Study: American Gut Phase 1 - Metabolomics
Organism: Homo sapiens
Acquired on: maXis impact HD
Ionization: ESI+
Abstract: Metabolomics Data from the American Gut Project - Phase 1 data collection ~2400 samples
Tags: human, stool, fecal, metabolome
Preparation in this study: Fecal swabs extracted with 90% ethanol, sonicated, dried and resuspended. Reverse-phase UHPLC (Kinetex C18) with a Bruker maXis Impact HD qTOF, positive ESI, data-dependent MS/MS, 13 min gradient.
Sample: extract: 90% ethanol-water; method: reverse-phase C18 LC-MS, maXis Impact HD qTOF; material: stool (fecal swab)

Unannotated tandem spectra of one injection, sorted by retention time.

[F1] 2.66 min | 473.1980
mzs = { 135.025, 142.939, 165.051, 186.111, 194.905, 221.157, 243.013, 243.120, 253.043, 270.161, 270.897, 271.137, 274.948, 279.143, 280.911, 293.047, 317.128, 327.018, 327.204, 332.102, 357.858, 357.987, 361.399, 365.163, 371.165, 377.068, 384.813, 394.913, 399.200, 402.094, 407.215, 457.126, 471.160, 471.182, 471.285, 473.199 };
intensities = { 5, 6, 4, 4, 4, 5, 6, 4, 5, 4, 7, 5, 4, 4, 5, 5, 4, 5, 6, 5, 5, 7, 5, 4, 5, 4, 7, 6, 6, 5, 5, 6, 4, 4, 7, 100 };

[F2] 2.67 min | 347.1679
mzs = { 135.013, 161.096, 167.081, 211.068, 234.927, 236.070, 240.929, 251.061, 258.070, 267.122, 298.061, 309.023, 328.886, 347.167 };
intensities = { 6, 4, 8, 5, 6, 4, 4, 3, 4, 4, 4, 4, 4, 100 };

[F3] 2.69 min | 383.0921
mzs = { 121.029, 128.054, 136.074, 138.059, 138.971, 160.041, 162.040, 166.976, 174.054, 179.078, 187.058, 191.102, 195.116, 196.027, 216.067, 260.087, 275.157, 295.087, 299.997, 301.184, 309.054, 321.092, 322.080, 339.098, 343.103, 345.060, 345.136, 347.110, 352.011, 360.971, 361.003, 362.069, 365.073, 366.061, 369.972, 381.226 };
intensities = { 81, 11, 7, 6, 5, 100, 14, 6, 12, 13, 8, 4, 4, 7, 5, 4, 5, 5, 6, 4, 4, 6, 4, 19, 7, 5, 8, 8, 6, 5, 8, 5, 9, 5, 9, 5 };

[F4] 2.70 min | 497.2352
mzs = { 89.061, 109.028, 115.954, 183.146, 209.081, 221.012, 228.949, 242.813, 252.134, 292.964, 295.113, 299.025, 303.133, 309.045, 320.096, 327.153, 337.110, 339.227, 347.237, 353.196, 355.054, 369.123, 372.249, 383.094, 393.033, 393.964, 397.000, 412.187, 432.311, 437.216, 488.459, 489.017, 494.398, 495.131, 495.238, 497.234 };
intensities = { 1, 2, 1, 1, 1, 1, 1, 2, 2, 1, 1, 1, 1, 1, 1, 1, 2, 1, 2, 1, 1, 1, 1, 1, 2, 2, 1, 1, 1, 1, 1, 1, 1, 1, 5, 100 };

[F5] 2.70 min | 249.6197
mzs = { 89.062, 117.041, 126.045, 139.055, 145.016, 148.068, 160.054, 161.009, 161.062, 163.029, 174.070, 175.083, 180.035, 181.040, 183.079, 189.044, 195.905, 196.084, 204.086, 205.090, 207.052, 208.054, 216.159, 223.085, 225.065, 227.103, 231.053, 233.068, 240.869 };
intensities = { 9, 12, 9, 21, 10, 11, 11, 11, 26, 47, 10, 7, 7, 21, 42, 22, 10, 9, 15, 61, 45, 9, 8, 11, 14, 100, 8, 25, 14 };

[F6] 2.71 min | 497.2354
mzs = { 437.236, 495.240, 497.235 };
intensities = { 18, 100, 86 };

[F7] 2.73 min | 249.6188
mzs = { 88.870, 89.062, 123.835, 126.045, 143.008, 152.060, 158.977, 161.065, 163.027, 180.043, 181.035, 192.076, 205.095, 206.991, 207.059, 218.104, 220.918, 221.071, 225.063, 227.107, 230.071, 233.071, 233.098, 234.060, 247.955 };
intensities = { 14, 14, 12, 18, 16, 31, 16, 46, 26, 15, 19, 14, 14, 12, 58, 17, 14, 11, 18, 100, 27, 47, 27, 15, 11 };

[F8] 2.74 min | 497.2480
mzs = { 437.237, 438.242, 495.241, 497.241 };
intensities = { 13, 3, 100, 6 };

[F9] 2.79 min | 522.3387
mzs = { 87.044, 89.059, 131.070, 133.086, 134.089, 177.112, 221.139, 265.165, 309.190, 415.253, 459.278, 503.307, 504.309, 505.312, 520.334, 522.339 };
intensities = { 3, 49, 2, 50, 3, 19, 6, 4, 3, 2, 4, 100, 20, 5, 89, 5 };

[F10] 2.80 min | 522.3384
mzs = { 87.043, 89.059, 90.063, 131.071, 133.086, 134.089, 177.112, 221.138, 265.164, 309.190, 353.218, 415.253, 459.279, 503.306, 504.309, 505.313, 520.333, 522.338 };
intensities = { 3, 47, 2, 2, 49, 3, 21, 6, 4, 2, 3, 2, 3, 100, 23, 6, 91, 5 };

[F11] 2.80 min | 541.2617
mzs = { 96.082, 152.060, 160.061, 162.975, 167.098, 189.173, 209.016, 214.129, 243.117, 249.039, 255.090, 261.120, 262.004, 267.086, 274.122, 280.051, 290.943, 301.048, 332.054, 337.130, 369.215, 374.034, 423.147, 433.177, 459.312, 481.264, 486.237, 495.345, 500.002, 506.768, 509.060, 520.938, 521.062, 539.000, 539.264, 541.262 };
intensities = { 1, 1, 1, 1, 1, 1, 1, 1, 1, 1, 1, 1, 1, 1, 1, 1, 1, 1, 1, 1, 1, 1, 1, 1, 1, 1, 1, 1, 1, 1, 1, 1, 1, 1, 13, 100 };

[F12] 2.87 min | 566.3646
mzs = { 87.044, 89.059, 133.085, 134.089, 177.112, 221.137, 547.333, 548.335, 549.339, 564.359, 566.364 };
intensities = { 4, 38, 41, 3, 17, 3, 66, 16, 3, 100, 6 };

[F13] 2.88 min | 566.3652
mzs = { 87.044, 89.059, 133.086, 177.111, 221.137, 265.165, 547.332, 548.335, 549.337, 564.359, 566.365 };
intensities = { 2, 24, 29, 12, 4, 2, 65, 15, 3, 100, 6 };

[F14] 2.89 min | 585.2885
mzs = { 185.050, 212.206, 232.065, 250.958, 255.198, 270.819, 288.099, 312.147, 343.166, 345.110, 461.735, 462.927, 464.791, 467.152, 481.257, 508.583, 514.049, 522.077, 525.291, 528.091, 556.295, 558.029, 583.294, 585.287 };
intensities = { 2, 1, 1, 1, 1, 1, 1, 1, 1, 1, 1, 1, 1, 1, 1, 1, 1, 1, 8, 1, 1, 1, 44, 100 };

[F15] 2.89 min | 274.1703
mzs = { 80.055, 89.058, 133.084, 150.078, 155.098, 175.063, 177.111, 192.991, 221.141, 250.941, 251.094, 253.025, 274.173 };
intensities = { 15, 49, 100, 15, 51, 19, 76, 22, 22, 23, 20, 14, 85 };

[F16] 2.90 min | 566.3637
mzs = { 87.043, 89.060, 90.063, 133.085, 134.088, 177.111, 221.136, 265.167, 309.191, 547.333, 548.338, 549.341, 564.359, 566.365 };
intensities = { 3, 40, 3, 38, 3, 18, 5, 2, 2, 72, 14, 5, 100, 6 };

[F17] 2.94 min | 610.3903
mzs = { 87.044, 89.059, 131.070, 133.086, 177.112, 221.137, 309.190, 591.358, 592.363, 593.367, 608.385, 610.392 };
intensities = { 5, 36, 2, 38, 16, 3, 2, 48, 13, 3, 100, 10 };

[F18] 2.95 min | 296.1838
mzs = { 80.053, 89.060, 102.068, 111.073, 117.061, 124.079, 133.084, 134.095, 136.042, 146.094, 147.095, 148.087, 152.116, 155.099, 175.099, 177.107, 190.926, 193.106, 212.952, 218.949, 237.111, 249.040, 252.054, 254.907 };
intensities = { 16, 100, 35, 5, 6, 26, 68, 7, 4, 23, 8, 7, 13, 30, 7, 13, 8, 5, 5, 5, 7, 5, 5, 5 };

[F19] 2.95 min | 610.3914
mzs = { 87.043, 89.059, 133.086, 134.091, 177.112, 221.139, 591.359, 592.361, 593.360, 608.386, 610.392 };
intensities = { 2, 21, 23, 2, 11, 3, 43, 13, 3, 100, 7 };

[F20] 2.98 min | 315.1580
mzs = { 84.040, 86.095, 133.091, 138.044, 144.077, 152.059, 158.058, 161.084, 167.986, 180.102, 182.073, 183.082, 188.104, 196.088, 206.092, 207.054, 222.143, 229.042, 231.049, 232.130, 233.061, 240.110, 241.192, 242.108, 245.124, 246.098, 251.080, 251.907, 256.022, 270.853, 277.097, 293.149, 296.187, 299.089, 307.164, 315.159 };
intensities = { 4, 5, 7, 3, 12, 4, 3, 4, 3, 3, 3, 9, 3, 5, 5, 7, 4, 3, 3, 4, 8, 5, 3, 3, 4, 4, 12, 5, 3, 4, 3, 13, 3, 3, 3, 100 };

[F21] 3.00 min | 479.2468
mzs = { 87.040, 113.058, 133.106, 174.091, 199.141, 201.038, 217.156, 219.077, 231.026, 231.094, 241.096, 247.078, 250.894, 253.298, 298.158, 300.082, 301.081, 309.195, 329.096, 341.126, 346.148, 354.175, 357.842, 362.089, 383.265, 424.188, 425.215, 449.024, 462.252, 471.219, 471.733, 477.145, 477.191, 477.251, 477.304, 479.242 };
intensities = { 2, 2, 2, 2, 2, 1, 2, 1, 2, 2, 1, 2, 2, 2, 1, 2, 2, 2, 2, 2, 1, 3, 2, 2, 2, 3, 2, 2, 2, 5, 2, 2, 2, 2, 2, 100 };

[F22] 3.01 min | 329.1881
mzs = { 89.059, 90.062, 107.067, 133.085, 135.099, 144.077, 153.080, 166.091, 177.112, 184.112, 188.103, 197.141, 199.093, 199.128, 204.082, 205.986, 207.893, 221.139, 225.064, 225.092, 232.127, 247.101, 249.087, 250.094, 265.171, 265.250, 283.172, 287.054, 329.191 };
intensities = { 100, 7, 7, 81, 7, 90, 7, 48, 31, 8, 21, 8, 8, 7, 8, 7, 7, 10, 6, 8, 10, 6, 6, 6, 6, 6, 8, 9, 6 };

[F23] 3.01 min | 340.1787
mzs = { 89.060, 107.071, 114.954, 120.048, 129.025, 133.086, 134.087, 143.963, 144.077, 145.014, 166.090, 168.886, 168.993, 171.130, 188.105, 192.060, 195.136, 233.079, 243.129, 277.112, 279.097, 283.199, 303.179, 338.173, 340.178 };
intensities = { 2, 1, 1, 1, 1, 4, 1, 1, 4, 1, 3, 1, 1, 1, 2, 1, 1, 1, 1, 1, 1, 1, 1, 2, 100 };

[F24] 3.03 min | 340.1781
mzs = { 89.062, 90.062, 107.069, 126.087, 133.084, 144.073, 158.994, 166.088, 167.077, 177.108, 181.051, 185.986, 211.841, 221.138, 233.125, 251.075, 255.057, 265.168, 295.177, 303.130, 304.108, 321.121, 329.692, 329.999, 338.175, 340.178 };
intensities = { 2, 2, 1, 1, 3, 1, 1, 1, 1, 1, 1, 1, 1, 1, 1, 1, 1, 1, 1, 1, 1, 1, 1, 1, 4, 100 };

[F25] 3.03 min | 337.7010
mzs = { 89.060, 131.932, 133.086, 139.051, 144.075, 166.090, 167.092, 177.111, 178.105, 188.103, 189.044, 196.086, 199.092, 205.037, 207.051, 210.115, 218.087, 232.128, 233.068, 238.845, 242.126, 251.083, 252.084, 277.094, 285.159, 293.142, 315.156, 315.665, 319.167, 321.121, 329.192 };
intensities = { 44, 8, 54, 8, 62, 100, 9, 22, 11, 71, 9, 18, 9, 8, 27, 16, 13, 15, 15, 9, 10, 42, 8, 15, 14, 8, 34, 9, 9, 25, 56 };

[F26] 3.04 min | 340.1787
mzs = { 99.078, 131.070, 133.085, 145.076, 148.075, 149.044, 151.097, 163.027, 165.075, 165.094, 166.092, 174.079, 177.112, 196.091, 207.036, 213.065, 221.138, 222.891, 239.147, 243.162, 251.072, 265.068, 272.031, 300.205, 309.108, 317.145, 321.162, 329.684, 338.170, 340.179 };
intensities = { 1, 1, 4, 2, 3, 1, 1, 2, 2, 2, 2, 1, 3, 2, 1, 1, 1, 1, 2, 3, 2, 1, 1, 2, 1, 2, 1, 2, 4, 100 };

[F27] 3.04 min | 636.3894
mzs = { 87.042, 89.059, 103.037, 113.919, 118.099, 131.068, 133.085, 134.089, 147.068, 175.098, 177.111, 201.120, 219.121, 221.140, 222.145, 265.163, 266.164, 283.155, 309.191, 310.189, 311.211, 327.198, 353.215, 358.182, 371.227, 387.072, 397.235, 415.252, 416.266, 441.269, 507.019, 512.090, 547.328, 591.352, 617.389, 636.389 };
intensities = { 8, 98, 4, 3, 3, 5, 100, 9, 3, 10, 45, 5, 4, 16, 3, 14, 3, 3, 10, 4, 3, 5, 6, 3, 3, 3, 3, 5, 3, 5, 3, 3, 7, 5, 5, 45 };

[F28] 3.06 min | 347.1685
mzs = { 86.098, 89.060, 105.068, 117.094, 131.085, 136.062, 147.063, 160.114, 166.093, 172.942, 180.077, 181.001, 184.086, 203.061, 203.121, 220.035, 221.141, 230.115, 238.086, 248.085, 250.034, 252.061, 253.085, 261.131, 277.085, 293.101, 295.101, 305.178, 312.981, 313.945, 314.680, 319.084, 347.169 };
intensities = { 5, 3, 4, 6, 5, 5, 4, 5, 7, 6, 6, 4, 6, 5, 4, 3, 6, 3, 4, 6, 4, 3, 10, 7, 5, 4, 4, 4, 5, 8, 5, 3, 100 };

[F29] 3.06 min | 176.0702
mzs = { 119.033, 123.969, 124.990, 130.063, 131.062, 147.042, 160.119, 176.068 };
intensities = { 4, 4, 7, 100, 5, 5, 3, 50 };

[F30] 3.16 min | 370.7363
mzs = { 80.054, 89.060, 90.061, 102.069, 111.070, 117.091, 124.081, 130.045, 133.085, 134.088, 144.078, 146.092, 155.099, 164.103, 166.087, 167.005, 175.096, 177.112, 178.119, 179.108, 188.101, 199.125, 208.863, 210.120, 219.120, 221.139, 222.139, 228.913, 239.145, 243.145, 297.196, 309.191, 318.185, 353.211, 362.221, 369.234 };
intensities = { 15, 65, 5, 6, 8, 3, 6, 3, 100, 6, 10, 5, 16, 6, 9, 3, 5, 37, 3, 3, 5, 6, 3, 4, 5, 18, 4, 3, 3, 6, 3, 3, 4, 4, 11, 4 };
